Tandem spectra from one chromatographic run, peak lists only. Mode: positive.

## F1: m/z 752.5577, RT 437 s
m/z: 752.5522 361.2724 392.2896 611.5354 579.5318 735.5021 307.2998 294.3192 484.2723 269.2256 734.5554 203.1796 277.2169 466.3203
Abund: 1000 281 160 116 31 20 19 16 14 11 11 10 9 8

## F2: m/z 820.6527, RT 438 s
m/z: 762.5975 184.0717 721.5556 679.5638 580.5409 760.5013 717.4631 758.5004 579.5366
Abund: 1000 451 72 69 60 57 26 25 21

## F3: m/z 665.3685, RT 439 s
m/z: 567.2615 623.3234 665.3719 605.3167 215.1441 511.2017 648.4459 279.1138 361.0953 271.2073 305.0369 159.0803 353.1947 297.1272
Abund: 1000 866 700 186 177 147 110 87 87 79 73 71 58 55

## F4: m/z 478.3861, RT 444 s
m/z: 478.3863 88.1140 461.2995 88.0760 349.1824
Abund: 1000 705 49 43 29

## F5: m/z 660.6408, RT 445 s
m/z: 660.6375 643.5218 314.2765 313.2734 308.2927 315.2804 625.5173 353.3581 337.2656 387.2786 385.2780 353.3463 339.2945 363.2853
Abund: 1000 205 188 149 123 92 62 47 44 39 37 29 28 28

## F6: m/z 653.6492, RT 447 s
m/z: 653.6504 88.1136 264.2671 636.4512 566.5544 536.5415 59.0619 548.5508 548.5286 271.1253
Abund: 1000 533 223 126 119 116 83 58 49 21

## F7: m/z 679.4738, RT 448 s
m/z: 581.5433 59.0638 88.1138
Abund: 1000 880 222

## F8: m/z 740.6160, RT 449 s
m/z: 599.5067 100.1135 680.4786 681.5052 557.4988 723.4363 579.5087 184.0686 368.1919 625.5236 599.4659 83.0872 350.3287 350.3480
Abund: 1000 481 414 320 300 293 262 197 139 136 133 116 102 102

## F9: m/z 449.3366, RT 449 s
m/z: 449.3343 59.0628 350.3319 388.9662
Abund: 1000 350 32 11

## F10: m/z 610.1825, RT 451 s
m/z: 610.1837 575.5037 355.0697 339.2888 313.2748 337.2753 281.0522 311.2581 400.9767 266.9964 371.1078 221.0826 593.5098 593.5323
Abund: 1000 308 263 133 102 95 78 76 74 73 65 57 55 36

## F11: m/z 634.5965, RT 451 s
m/z: 313.2749 617.5161 361.2763 287.2360 599.4952 269.2245 203.1803 617.3792 599.5280 239.2400 259.2397 617.4158 175.1124 95.0852
Abund: 1000 320 230 220 127 114 58 54 46 39 31 31 28 26

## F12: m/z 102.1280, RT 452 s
m/z: 102.1295 60.0470 60.0848 74.0989 58.0728
Abund: 1000 166 162 16 7

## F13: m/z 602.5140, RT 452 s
m/z: 602.5199 212.1089 88.1140 88.1103
Abund: 1000 368 203 102

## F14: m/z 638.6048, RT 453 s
m/z: 638.6069 311.2974 283.2633 565.2536 621.3221 621.2961 509.1900 100.1146
Abund: 1000 216 137 77 57 53 48 10

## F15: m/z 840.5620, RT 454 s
m/z: 840.5660 823.5641 184.0749 277.2259 255.1596
Abund: 1000 129 85 53 21

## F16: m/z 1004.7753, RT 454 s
m/z: 429.3722 1004.7727 838.5937 165.0924 579.5211 987.7235 987.7501 996.0960
Abund: 1000 845 38 31 31 31 31 21

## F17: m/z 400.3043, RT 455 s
m/z: 400.3031 271.1532 383.2800 121.0620 133.0821 89.0586 88.1124
Abund: 1000 958 944 125 87 71 35

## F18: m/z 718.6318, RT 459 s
m/z: 718.6287 100.1138 184.0744 658.4839 577.5191 603.5208 611.2546 603.5427 319.2069 579.5354 320.1918 319.1903 55.0559 185.0672
Abund: 1000 180 85 82 47 39 34 27 25 17 16 14 14 9

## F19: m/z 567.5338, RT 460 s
m/z: 264.2688
Abund: 1000

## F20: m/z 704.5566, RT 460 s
m/z: 704.5511 313.2720 392.2907 563.5384 436.2840 341.3030 312.3369 307.2987
Abund: 1000 412 296 155 31 16 16 16

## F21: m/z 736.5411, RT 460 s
m/z: 736.5418 663.4528 678.5023 611.2619 74.1028 431.2750 346.1780 607.3842 74.0927
Abund: 1000 202 136 97 90 81 73 32 22

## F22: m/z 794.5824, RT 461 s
m/z: 794.5824 653.5403 132.1396 735.5255 86.0962 653.5829
Abund: 1000 283 127 95 17 15

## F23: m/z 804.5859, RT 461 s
m/z: 804.5834 385.2706 420.3181 414.2662 413.2674 663.5703 768.5297 621.4939 385.2988 745.4674 663.5308 335.3378 746.5970 494.3653
Abund: 1000 250 148 140 98 55 48 37 31 30 28 26 24 15

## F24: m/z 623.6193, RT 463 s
m/z: 623.6215 606.4073 59.0612 59.0678 88.1129
Abund: 1000 120 44 38 15

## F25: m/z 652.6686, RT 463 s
m/z: 652.6706 88.1142 565.5630 297.2724 282.2765 311.3014 311.2877
Abund: 1000 251 192 119 58 41 31

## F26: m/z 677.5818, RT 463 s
m/z: 579.5310 579.5572 59.0627
Abund: 1000 161 34

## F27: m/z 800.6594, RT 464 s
m/z: 800.6671 603.5312 741.4933 738.4495 184.0753 782.6547 620.6059 602.5833 392.2856 741.4500 782.6293
Abund: 1000 381 352 281 277 217 172 127 102 94 72

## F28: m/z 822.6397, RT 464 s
m/z: 822.6401 764.6027 681.5656 759.4890 681.5986 184.0731
Abund: 1000 47 44 35 33 23

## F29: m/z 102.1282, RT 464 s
m/z: 102.1300 60.0480 60.0843 58.0696 84.0808 57.0740
Abund: 1000 166 153 21 7 7

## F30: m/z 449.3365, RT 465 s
m/z: 449.3335 59.0627
Abund: 1000 198

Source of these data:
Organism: Rattus norvegicus
Strain: low capacity runner (LCR)
Method: positive mode
Treatment: rest (no exercise)
Material: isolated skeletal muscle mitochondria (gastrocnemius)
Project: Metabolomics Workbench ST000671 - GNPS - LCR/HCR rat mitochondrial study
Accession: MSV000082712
